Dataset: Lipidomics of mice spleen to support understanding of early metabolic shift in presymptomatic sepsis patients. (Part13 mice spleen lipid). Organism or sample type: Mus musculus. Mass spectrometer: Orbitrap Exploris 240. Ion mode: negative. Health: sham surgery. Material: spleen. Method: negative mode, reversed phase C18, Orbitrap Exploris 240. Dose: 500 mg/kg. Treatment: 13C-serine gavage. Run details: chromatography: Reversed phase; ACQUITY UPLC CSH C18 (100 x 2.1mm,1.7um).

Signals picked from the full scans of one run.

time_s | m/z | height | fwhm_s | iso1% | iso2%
372 | 979.076 | 4.3e5 | 12 | 81 | -
373 | 297.153 | 1.7e5 | 16 | - | -
373 | 989.107 | 1.7e5 | 4 | 80 | 96
373 | 1003.084 | 1.1e5 | 3 | - | -
374 | 823.549 | 7.7e5 | 7 | 63 | -
374 | 993.185 | 1.7e5 | 11 | - | -
374 | 955.077 | 2.1e5 | 5 | - | -
375 | 994.047 | 7.0e5 | 14 | 76 | 71
375 | 992.049 | 4.6e5 | 12 | 99 | -
375 | 998.044 | 2.4e5 | 14 | - | -
375 | 769.148 | 2.0e5 | 6 | - | -
375 | 788.072 | 1.7e5 | 4 | - | -
376 | 780.041 | 1.6e5 | 6 | - | -
377 | 778.044 | 1.4e5 | 5 | - | -
377 | 489.829 | 1.2e5 | 10 | - | -
377 | 790.071 | 1.2e5 | 3 | - | -
377 | 742.155 | 3.3e5 | 7 | - | -
377 | 775.067 | 1.9e5 | 7 | - | -
377 | 857.055 | 1.3e5 | 6 | - | -
377 | 886.052 | 1.2e5 | 8 | - | -
377 | 771.517 | 1.2e5 | 10 | - | -
378 | 755.174 | 5.9e5 | 7 | 70 | 44
378 | 771.146 | 4.3e5 | 7 | 62 | 62
378 | 868.048 | 2.8e5 | 7 | 59 | -
378 | 841.071 | 2.7e5 | 5 | - | -
378 | 773.068 | 2.4e5 | 7 | - | -
378 | 774.069 | 2.4e5 | 7 | - | -
378 | 854.046 | 1.6e5 | 5 | 86 | -
378 | 848.008 | 1.3e5 | 5 | - | -
379 | 806.042 | 3.8e5 | 6 | 66 | -
379 | 768.188 | 2.6e5 | 5 | 57 | 46
379 | 639.127 | 2.2e5 | 5 | 52 | -
379 | 832.118 | 2.2e5 | 6 | 74 | 92
379 | 776.066 | 2.1e5 | 5 | - | -
379 | 813.192 | 1.9e5 | 6 | 76 | -
379 | 842.147 | 1.8e5 | 5 | 86 | -
379 | 767.094 | 1.5e5 | 3 | - | -
379 | 849.121 | 1.4e5 | 6 | - | -
379 | 766.095 | 1.4e5 | 6 | - | -
379 | 808.512 | 1.2e5 | 9 | - | -
379 | 831.043 | 5.1e5 | 6 | 55 | 85
379 | 1367.348 | 3.5e5 | 4 | 100 | 85
379 | 871.533 | 2.7e5 | 7 | 55 | -
379 | 753.541 | 2.4e5 | 7 | - | -
379 | 774.143 | 2.4e5 | 6 | 71 | -
379 | 846.011 | 2.4e5 | 5 | - | -
379 | 743.154 | 2.3e5 | 7 | - | -
379 | 844.014 | 1.8e5 | 6 | 79 | -
379 | 845.150 | 1.2e5 | 5 | - | -
379 | 867.132 | 1.2e5 | 7 | - | -
379 | 798.215 | 1.2e5 | 7 | - | -
379 | 843.070 | 1.1e5 | 7 | - | -
380 | 816.071 | 4.0e5 | 6 | 72 | -
380 | 870.047 | 2.5e5 | 5 | - | -
380 | 744.151 | 2.3e5 | 7 | - | -
380 | 956.517 | 1.7e5 | 5 | - | -
380 | 842.072 | 1.1e5 | 6 | - | -
381 | 878.076 | 1.3e5 | 8 | - | -
381 | 727.107 | 6.8e5 | 6 | 63 | 61
381 | 933.125 | 6.3e5 | 7 | - | -
381 | 934.126 | 6.3e5 | 6 | 68 | 48
381 | 893.154 | 5.6e5 | 7 | 84 | 85
381 | 944.020 | 4.7e5 | 7 | 65 | 44
381 | 855.133 | 2.4e5 | 5 | 59 | 45
381 | 1030.047 | 2.1e5 | 7 | 74 | -
381 | 897.153 | 1.4e5 | 5 | - | -
381 | 932.149 | 1.4e5 | 5 | - | -
381 | 1020.019 | 1.3e5 | 7 | 70 | 87
381 | 1018.021 | 1.2e5 | 6 | 78 | -
382 | 952.051 | 8.0e5 | 10 | 82 | 101
382 | 942.021 | 4.1e5 | 5 | 86 | -
382 | 894.547 | 2.2e5 | 6 | 56 | -
382 | 1009.128 | 2.1e5 | 7 | 100 | 73
382 | 880.154 | 1.9e5 | 6 | 68 | 86
383 | 493.242 | 2.2e5 | 14 | - | -
383 | 853.134 | 2.1e5 | 6 | 71 | -
383 | 1028.049 | 1.9e5 | 7 | 86 | -
383 | 812.544 | 1.9e5 | 8 | - | -
383 | 1007.148 | 1.5e5 | 7 | 77 | -
383 | 204.974 | 1.4e5 | 10 | - | -
383 | 843.540 | 1.2e5 | 4 | - | -
383 | 221.842 | 4.7e5 | 11 | - | -
384 | 235.926 | 1.0e6 | 3 | - | -
384 | 963.078 | 6.1e5 | 6 | 79 | 38
384 | 225.897 | 6.1e5 | 3 | - | -
384 | 239.949 | 5.8e5 | 3 | - | -
384 | 352.853 | 5.2e5 | 3 | - | -
384 | 231.932 | 3.2e5 | 3 | - | -
384 | 241.946 | 2.1e5 | 3 | - | -
384 | 227.895 | 1.8e5 | 3 | - | -
384 | 229.874 | 1.8e5 | 14 | - | -
384 | 1038.079 | 1.5e5 | 3 | 83 | 74
385 | 299.002 | 2.2e5 | 13 | - | -
385 | 261.892 | 1.9e5 | 10 | - | -
385 | 219.845 | 6.4e5 | 11 | - | -
385 | 341.049 | 2.5e5 | 12 | 14 | -
385 | 257.819 | 1.8e5 | 10 | - | -
385 | 502.137 | 1.3e5 | 9 | 33 | -
385 | 263.889 | 1.2e5 | 10 | - | -
385 | 784.512 | 1.2e5 | 9 | - | -
386 | 207.837 | 4.2e5 | 9 | - | -
386 | 205.840 | 4.2e5 | 9 | - | -
386 | 303.939 | 1.5e5 | 10 | - | -
387 | 239.949 | 9.1e5 | 3 | - | -
387 | 225.897 | 7.9e5 | 3 | - | -
387 | 352.853 | 6.8e5 | 3 | - | -
387 | 215.868 | 6.1e5 | 6 | - | -
387 | 221.025 | 5.5e5 | 10 | - | -
387 | 976.131 | 5.1e5 | 3 | - | -
387 | 205.988 | 4.5e5 | 3 | - | -
387 | 217.866 | 3.9e5 | 7 | - | -
387 | 229.921 | 3.5e5 | 7 | - | -
387 | 241.946 | 3.2e5 | 3 | - | -
387 | 227.894 | 2.5e5 | 3 | - | -
387 | 231.932 | 2.2e5 | 3 | - | -
387 | 231.918 | 2.1e5 | 7 | - | -
387 | 979.131 | 2.0e5 | 3 | - | -
387 | 209.834 | 1.5e5 | 15 | - | -
387 | 313.968 | 1.5e5 | 6 | - | -
387 | 788.073 | 1.3e5 | 3 | 71 | 83
387 | 420.841 | 1.3e5 | 3 | - | -
387 | 482.811 | 1.3e5 | 5 | - | -
387 | 219.892 | 1.2e5 | 9 | - | -
387 | 769.148 | 1.2e5 | 6 | 49 | -
387 | 221.889 | 1.1e5 | 7 | - | -
388 | 255.822 | 1.8e5 | 13 | - | -
389 | 492.109 | 1.2e5 | 14 | - | -
390 | 897.082 | 1.7e5 | 3 | - | -
391 | 825.061 | 2.0e5 | 4 | - | -
391 | 771.146 | 7.0e5 | 8 | 60 | -
391 | 869.554 | 7.0e5 | 7 | 53 | 24
391 | 834.117 | 4.4e5 | 6 | 62 | 45
392 | 831.043 | 7.1e5 | 5 | 67 | 69
392 | 842.072 | 6.0e5 | 6 | 66 | 44
392 | 863.162 | 4.1e5 | 7 | 81 | 50
393 | 841.071 | 5.9e5 | 6 | - | -
393 | 826.100 | 4.8e5 | 7 | - | -
393 | 833.120 | 3.6e5 | 5 | - | -
393 | 813.194 | 2.7e5 | 4 | - | -
393 | 816.070 | 9.7e5 | 7 | 77 | -
393 | 878.077 | 7.8e5 | 7 | - | -
393 | 870.045 | 7.5e5 | 6 | 67 | 37
393 | 842.146 | 6.4e5 | 7 | 76 | -
393 | 643.125 | 6.2e5 | 5 | - | -
393 | 806.041 | 4.7e5 | 5 | 69 | -
393 | 849.120 | 3.0e5 | 8 | - | -
393 | 766.095 | 2.8e5 | 5 | 69 | -
393 | 227.496 | 2.7e5 | 7 | - | -
394 | 203.074 | 8.2e5 | 7 | - | -
394 | 751.160 | 7.9e5 | 5 | 52 | 51
394 | 868.047 | 6.6e5 | 7 | 71 | -
394 | 742.155 | 5.8e5 | 4 | 52 | -
394 | 880.076 | 5.3e5 | 7 | - | -
394 | 754.176 | 4.9e5 | 6 | - | -
394 | 773.143 | 4.6e5 | 7 | 72 | 52
394 | 201.071 | 4.3e5 | 6 | - | -
394 | 611.132 | 4.1e5 | 7 | - | -
394 | 1423.260 | 3.5e5 | 5 | - | -
394 | 597.160 | 3.1e5 | 5 | - | -
394 | 876.575 | 3.0e5 | 10 | - | -
394 | 768.188 | 2.6e5 | 8 | - | -
394 | 661.109 | 8.8e5 | 7 | 48 | 39
394 | 600.118 | 4.2e5 | 6 | - | -
394 | 227.492 | 3.8e5 | 7 | - | -
394 | 896.083 | 3.3e5 | 6 | - | -
395 | 879.077 | 5.4e5 | 7 | - | -
395 | 827.101 | 4.4e5 | 8 | - | -
395 | 1420.263 | 3.9e5 | 5 | 132 | -
395 | 800.544 | 2.2e5 | 8 | - | -
395 | 568.089 | 1.6e5 | 5 | - | -
396 | 733.174 | 3.3e5 | 8 | - | -
396 | 553.232 | 4.3e5 | 3 | - | -
396 | 1008.149 | 2.9e5 | 3 | - | -
397 | 205.840 | 4.0e5 | 7 | - | -
397 | 555.230 | 3.3e5 | 3 | - | -
397 | 590.197 | 3.3e5 | 8 | - | -
397 | 321.904 | 1.2e5 | 8 | - | -
398 | 805.104 | 4.4e5 | 5 | - | -
398 | 804.105 | 4.4e5 | 20 | - | -
398 | 592.193 | 3.2e5 | 8 | - | -
398 | 248.849 | 2.3e5 | 5 | - | -
398 | 250.847 | 1.6e5 | 5 | - | -
398 | 569.195 | 6.6e5 | 7 | 39 | -
398 | 570.846 | 3.1e5 | 7 | - | -
398 | 310.931 | 3.0e5 | 8 | - | -
398 | 378.918 | 3.0e5 | 7 | - | -
398 | 502.859 | 2.3e5 | 5 | - | -
398 | 343.994 | 1.4e5 | 9 | - | -
399 | 242.943 | 6.2e5 | 8 | - | -
399 | 325.184 | 5.4e5 | 11 | - | -
399 | 544.194 | 5.0e5 | 6 | 24 | -
399 | 440.889 | 4.9e5 | 10 | - | -
399 | 225.897 | 4.4e5 | 8 | - | -
399 | 372.901 | 3.1e5 | 7 | - | -
399 | 508.876 | 2.6e5 | 8 | - | -
399 | 563.334 | 2.0e5 | 6 | 35 | -
399 | 246.852 | 1.7e5 | 5 | - | -
399 | 626.202 | 1.5e5 | 5 | - | -
399 | 638.834 | 1.4e5 | 6 | - | -
399 | 446.905 | 1.2e5 | 5 | - | -
400 | 215.868 | 6.2e5 | 8 | - | -
400 | 590.333 | 5.4e5 | 7 | - | -
400 | 217.865 | 4.3e5 | 7 | - | -
400 | 599.228 | 3.9e5 | 5 | - | -
400 | 339.200 | 3.4e5 | 7 | 14 | -
400 | 887.670 | 2.5e5 | 5 | 44 | -
400 | 514.275 | 2.3e5 | 5 | 39 | -
400 | 931.678 | 2.2e5 | 6 | 60 | -
400 | 609.258 | 2.2e5 | 5 | - | -
400 | 485.273 | 2.1e5 | 5 | - | -
400 | 231.917 | 2.1e5 | 35 | - | -
400 | 604.219 | 2.0e5 | 5 | 39 | -
400 | 554.221 | 1.9e5 | 5 | - | -
400 | 624.205 | 1.9e5 | 7 | - | -
400 | 241.946 | 1.7e5 | 10 | - | -
400 | 575.356 | 1.7e5 | 5 | - | -
400 | 265.148 | 1.3e5 | 4 | - | -
400 | 519.327 | 1.2e5 | 4 | - | -
400 | 277.184 | 1.2e5 | 5 | - | -
400 | 249.978 | 7.3e5 | 11 | - | -
400 | 235.926 | 6.6e5 | 12 | - | -
400 | 421.226 | 6.3e5 | 6 | 24 | -
400 | 610.253 | 6.0e5 | 5 | 36 | 35
400 | 311.169 | 5.3e5 | 9 | 27 | -
400 | 531.350 | 5.0e5 | 5 | 37 | -
400 | 239.949 | 4.9e5 | 7 | - | -
400 | 571.192 | 4.0e5 | 7 | - | -
400 | 878.215 | 3.5e5 | 12 | 84 | 42
400 | 560.212 | 3.5e5 | 6 | 26 | -
400 | 486.280 | 3.5e5 | 4 | - | -
400 | 229.921 | 3.2e5 | 7 | - | -
400 | 545.346 | 3.1e5 | 6 | 36 | -
400 | 297.153 | 2.6e5 | 6 | - | -
400 | 530.269 | 2.5e5 | 4 | 40 | -
400 | 248.960 | 2.4e5 | 6 | - | -
400 | 877.126 | 2.1e5 | 8 | 74 | 71
400 | 491.359 | 2.0e5 | 10 | - | -
400 | 566.247 | 1.9e5 | 4 | - | -
400 | 544.350 | 1.9e5 | 5 | - | -
400 | 226.966 | 1.6e5 | 7 | - | -
400 | 248.900 | 1.5e5 | 6 | - | -
400 | 940.574 | 1.5e5 | 3 | - | -
400 | 530.353 | 1.3e5 | 5 | - | -
400 | 620.283 | 1.2e5 | 5 | - | -
400 | 598.230 | 1.1e5 | 5 | - | -
401 | 953.122 | 2.6e5 | 8 | 73 | 101
401 | 227.894 | 1.8e5 | 7 | - | -
401 | 967.173 | 1.5e5 | 8 | 97 | 85
401 | 365.884 | 1.2e5 | 13 | - | -
402 | 313.078 | 3.3e5 | 11 | - | -
402 | 737.536 | 4.4e5 | 9 | - | -
402 | 739.538 | 1.7e5 | 7 | - | -
402 | 885.548 | 1.6e5 | 8 | 64 | -
403 | 239.903 | 1.6e5 | 15 | - | -
403 | 297.047 | 1.2e5 | 8 | - | -
404 | 799.526 | 1.9e5 | 7 | 57 | 24
404 | 1075.467 | 1.3e5 | 7 | 53 | -
404 | 945.510 | 3.5e5 | 7 | 53 | 16
404 | 738.541 | 1.7e5 | 8 | - | -
405 | 877.523 | 5.8e5 | 7 | 46 | 21
405 | 728.108 | 4.4e5 | 7 | - | -
405 | 883.539 | 2.9e5 | 7 | 54 | -
405 | 764.555 | 1.9e5 | 8 | 49 | -
405 | 1013.496 | 1.5e5 | 9 | - | -
405 | 805.524 | 1.5e5 | 9 | - | -
405 | 831.527 | 1.2e5 | 8 | 77 | -
405 | 1007.480 | 1.2e5 | 7 | 51 | -
406 | 727.107 | 5.8e5 | 7 | - | -
406 | 962.079 | 4.4e5 | 5 | 89 | 87
406 | 828.094 | 3.6e5 | 4 | 72 | 51
406 | 892.487 | 2.6e5 | 7 | 63 | 27
406 | 976.132 | 2.1e5 | 5 | 91 | 77
406 | 818.066 | 1.7e5 | 14 | 65 | -
406 | 205.988 | 1.5e5 | 3 | - | -
406 | 352.853 | 1.5e5 | 3 | - | -
406 | 961.481 | 1.3e5 | 7 | 47 | 33
407 | 729.107 | 3.3e5 | 6 | 53 | 17
407 | 952.050 | 2.2e5 | 6 | 64 | 99
407 | 826.560 | 1.1e5 | 10 | 50 | -
408 | 909.550 | 4.0e5 | 7 | 52 | 21
408 | 933.126 | 2.9e5 | 7 | 68 | 53
408 | 949.176 | 1.5e5 | 22 | - | -
408 | 799.137 | 1.3e5 | 15 | 79 | -
409 | 1048.505 | 1.4e5 | 9 | 65 | -
409 | 738.507 | 3.5e5 | 7 | 48 | -
409 | 931.133 | 2.7e5 | 12 | 71 | -
409 | 980.517 | 2.6e5 | 7 | 64 | 20
409 | 947.177 | 2.0e5 | 22 | 83 | -
409 | 966.103 | 1.9e5 | 12 | - | -
409 | 840.531 | 1.5e5 | 8 | 65 | 49
409 | 986.533 | 1.4e5 | 7 | 51 | 31
410 | 803.104 | 5.8e5 | 19 | - | -
410 | 918.547 | 4.6e5 | 8 | 52 | 24
410 | 806.104 | 1.8e5 | 12 | 51 | -
411 | 968.101 | 1.7e5 | 14 | - | -
411 | 956.150 | 2.6e5 | 9 | 81 | 75
411 | 967.104 | 1.4e5 | 22 | - | -
412 | 770.512 | 6.1e5 | 7 | 53 | 20
412 | 1011.129 | 3.0e5 | 9 | 52 | 29
412 | 929.131 | 2.5e5 | 11 | 87 | -
413 | 1007.147 | 7.8e5 | 10 | 80 | 77
413 | 1038.079 | 2.3e5 | 11 | 91 | 78
413 | 263.889 | 1.6e5 | 32 | - | -
413 | 1028.050 | 3.7e5 | 9 | 83 | 96
413 | 1020.018 | 1.8e5 | 7 | 66 | 50
413 | 1018.022 | 1.4e5 | 7 | 75 | -
414 | 261.892 | 2.5e5 | 30 | - | -
414 | 818.516 | 2.1e5 | 7 | 49 | -
415 | 958.073 | 1.5e5 | 18 | 73 | -
415 | 303.939 | 1.3e5 | 24 | - | -
415 | 219.892 | 1.1e5 | 26 | - | -
415 | 221.889 | 1.1e5 | 24 | - | -
416 | 205.840 | 4.1e5 | 24 | - | -
417 | 207.837 | 4.3e5 | 24 | - | -
417 | 209.834 | 1.5e5 | 26 | - | -
418 | 810.528 | 1.6e5 | 9 | - | -
420 | 223.840 | 1.3e5 | 28 | - | -
421 | 967.174 | 1.1e5 | 10 | - | -
422 | 876.575 | 8.4e5 | 9 | 53 | 19
422 | 255.822 | 2.6e5 | 22 | - | -
422 | 986.468 | 2.1e5 | 8 | - | -
422 | 877.123 | 1.6e5 | 9 | - | -
422 | 968.174 | 1.2e5 | 10 | 82 | 54
423 | 918.481 | 3.7e5 | 9 | 51 | -
423 | 257.819 | 2.7e5 | 21 | - | -
423 | 924.498 | 1.8e5 | 8 | 55 | 23
423 | 878.125 | 1.4e5 | 14 | 85 | 48
423 | 219.845 | 9.0e5 | 32 | - | -
423 | 856.510 | 4.9e5 | 9 | 58 | 21
423 | 979.450 | 1.4e5 | 9 | 67 | 29
423 | 1048.439 | 1.2e5 | 9 | 48 | 37
424 | 221.842 | 5.8e5 | 31 | - | -
424 | 837.584 | 2.4e5 | 9 | 26 | -
424 | 773.580 | 1.7e5 | 9 | - | -
424 | 987.471 | 1.2e5 | 8 | - | -
425 | 902.591 | 3.7e5 | 9 | 59 | 12
426 | 836.581 | 4.1e5 | 9 | - | -
429 | 860.199 | 2.3e5 | 6 | - | -
429 | 828.095 | 1.3e5 | 5 | 68 | -
429 | 929.127 | 1.3e5 | 7 | - | -
430 | 844.531 | 4.1e5 | 9 | 43 | 17
430 | 701.297 | 3.6e5 | 8 | - | -
430 | 710.193 | 3.1e5 | 6 | 50 | 92
430 | 904.125 | 2.4e5 | 6 | 65 | -
430 | 906.502 | 2.3e5 | 9 | 52 | 23
430 | 974.490 | 1.5e5 | 20 | - | -
430 | 766.515 | 1.4e5 | 8 | 42 | 54
431 | 888.058 | 8.1e5 | 5 | 63 | 65
431 | 249.978 | 7.6e5 | 4 | - | -
431 | 720.222 | 6.4e5 | 7 | 47 | 55
431 | 886.060 | 5.7e5 | 5 | 63 | -
431 | 730.251 | 4.5e5 | 6 | 52 | 23
431 | 352.853 | 3.5e5 | 4 | - | -
431 | 930.199 | 2.7e5 | 4 | 86 | 76
431 | 948.069 | 2.4e5 | 7 | - | -
431 | 861.197 | 2.3e5 | 6 | 45 | -
431 | 933.135 | 2.3e5 | 6 | 63 | 48
431 | 894.092 | 1.9e5 | 5 | 70 | -
431 | 919.094 | 1.6e5 | 5 | 55 | 69
431 | 313.968 | 1.6e5 | 6 | - | -
431 | 974.104 | 1.5e5 | 5 | - | -
431 | 205.988 | 1.4e5 | 3 | - | -
431 | 914.148 | 1.2e5 | 5 | 78 | -
431 | 923.101 | 1.2e5 | 5 | - | -
431 | 420.841 | 1.2e5 | 3 | 32 | -
431 | 922.169 | 3.2e5 | 5 | 54 | 25
431 | 859.198 | 3.0e5 | 6 | - | -
431 | 920.164 | 2.8e5 | 5 | 87 | -
431 | 952.053 | 1.2e5 | 6 | 77 | 109
431 | 964.076 | 1.2e5 | 5 | 49 | -
432 | 956.103 | 2.6e5 | 7 | 76 | 82
432 | 702.299 | 2.2e5 | 6 | 42 | -
432 | 946.071 | 2.0e5 | 7 | 85 | -
432 | 950.068 | 1.4e5 | 6 | 36 | -
432 | 938.176 | 1.3e5 | 6 | 65 | 41
432 | 901.246 | 1.2e5 | 6 | - | -
433 | 863.160 | 1.9e5 | 8 | 86 | 68
433 | 815.232 | 1.6e5 | 8 | 66 | 55
433 | 1007.148 | 1.5e5 | 7 | 70 | -
433 | 949.070 | 1.4e5 | 7 | - | -
433 | 931.144 | 1.4e5 | 7 | 65 | -
433 | 937.176 | 1.3e5 | 7 | - | -
434 | 492.109 | 2.1e5 | 6 | - | -
434 | 585.329 | 4.9e5 | 15 | 47 | 23
434 | 1083.494 | 3.7e5 | 7 | 54 | -
434 | 1021.522 | 3.2e5 | 7 | 55 | 21
434 | 727.107 | 2.6e5 | 7 | 55 | -
434 | 736.492 | 2.4e5 | 7 | 48 | -
434 | 494.106 | 2.2e5 | 7 | 24 | -
434 | 943.506 | 1.9e5 | 6 | 53 | 44
434 | 983.518 | 1.6e5 | 7 | 56 | -
434 | 1151.480 | 1.5e5 | 7 | 46 | 34
434 | 1005.493 | 1.3e5 | 6 | 67 | -
435 | 817.158 | 4.9e5 | 8 | 82 | 55
435 | 1001.518 | 1.9e5 | 7 | 64 | -
435 | 803.104 | 1.7e5 | 7 | 79 | 64
435 | 969.510 | 1.4e5 | 8 | 88 | -
435 | 1052.453 | 1.2e5 | 7 | 72 | -
436 | 1015.507 | 6.4e5 | 7 | 59 | -
436 | 893.155 | 5.5e5 | 11 | 86 | 76
